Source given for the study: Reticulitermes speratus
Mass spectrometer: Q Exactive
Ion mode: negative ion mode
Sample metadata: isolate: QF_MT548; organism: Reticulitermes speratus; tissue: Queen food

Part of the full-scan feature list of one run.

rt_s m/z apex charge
1350 359.8706 2.3e4 -
1350 543.7683 2.3e4 -
1350 566.7753 2.2e4 -
1350 434.8964 2.2e4 -
1350 589.7658 2.2e4 -
1350 386.8435 2.2e4 -
1350 350.9127 2.2e4 -
1350 514.7996 2.1e4 -
1350 278.9039 2.1e4 -
1350 240.9035 2.0e4 -
1350 340.8835 1.9e4 -
1350 327.9572 1.8e4 -
1350 334.8820 1.6e4 -
1353 459.8075 2.9e4 -
1355 275.8810 9.6e3 -
1355 465.3075 9.0e3 -
1366 469.7838 6.6e4 -
1366 511.7954 5.5e4 -
1366 509.8005 1.3e4 -
1368 502.7846 2.0e4 -
1368 498.7884 1.9e4 -
1368 507.8013 1.8e4 -
1368 417.8579 9.0e3 -
1369 358.8534 6.2e4 -
1369 488.8115 5.2e4 1
1369 504.7849 2.9e4 -
1369 391.8198 2.5e4 -
1369 343.8956 1.4e4 -
1369 475.7816 1.3e4 -
1369 420.8231 1.3e4 -
1371 443.8326 3.1e4 -
1371 340.8375 1.1e4 -
1371 618.7703 8.7e3 -
1371 537.7519 8.7e3 -
1373 645.3824 1.1e4 -
1373 310.8592 8.3e3 -
1384 472.8378 4.0e4 -
1384 540.8256 1.9e4 -
1384 624.7887 1.1e4 -
1384 640.7617 1.1e4 -
1385 336.8605 9.5e4 -
1385 456.8638 2.1e4 -
1385 497.2605 1.7e4 -
1385 424.8003 1.1e4 -
1385 565.2487 9.9e3 -
1385 605.7401 9.0e3 -
1385 469.7980 9.0e3 -
1385 386.8437 8.7e3 -
1387 435.2909 6.3e4 1
1387 419.3169 5.4e4 1
1387 503.2792 1.8e4 -
1387 542.2587 1.3e4 -
1387 487.3053 1.1e4 -
1389 469.7837 5.9e4 -
1389 498.7879 2.2e4 -
1389 313.2766 2.0e4 -
1389 533.8102 2.0e4 -
1389 637.4363 1.6e4 -
1389 233.9476 1.0e4 -
1400 498.7881 1.5e4 -
1400 359.9759 1.1e4 -
1401 326.9056 6.8e4 -
1404 475.7818 1.1e4 -
1404 321.8907 8.9e3 -
1410 391.8543 1.3e4 -
1412 721.3988 2.9e4 1
1412 736.3544 2.5e4 -
1412 627.4079 2.1e4 -
1412 705.4244 1.3e4 -
1414 654.4269 3.6e4 1
1416 507.8015 8.7e4 -
1416 512.7987 7.3e4 -
1416 390.8730 6.3e4 1
1416 348.8612 5.5e4 -
1416 575.7912 1.0e4 -
1416 514.8003 9.9e3 -
1416 428.8280 8.4e3 -
1417 453.2740 1.3e4 1
1417 563.1320 8.4e3 -
1419 646.7804 9.5e3 -
1423 580.7910 8.1e3 -
1429 335.8635 5.3e4 -
1429 507.8015 5.3e4 -
1429 503.7859 4.1e4 -
1429 337.8640 3.4e4 -
1429 350.8602 2.7e4 -
1429 342.8566 1.9e4 -
1429 430.8378 1.8e4 -
1429 379.8662 1.5e4 -
1429 324.8835 1.4e4 -
1429 508.7823 1.2e4 -
1429 306.9101 1.2e4 -
1429 588.7464 1.0e4 -
1429 576.7702 8.6e3 -
1429 521.8156 8.3e3 -
1435 507.8015 9.1e4 -
1435 348.8612 9.0e4 -
1435 512.7986 6.0e4 -
1435 390.8730 5.9e4 -
1435 366.9076 4.9e4 -
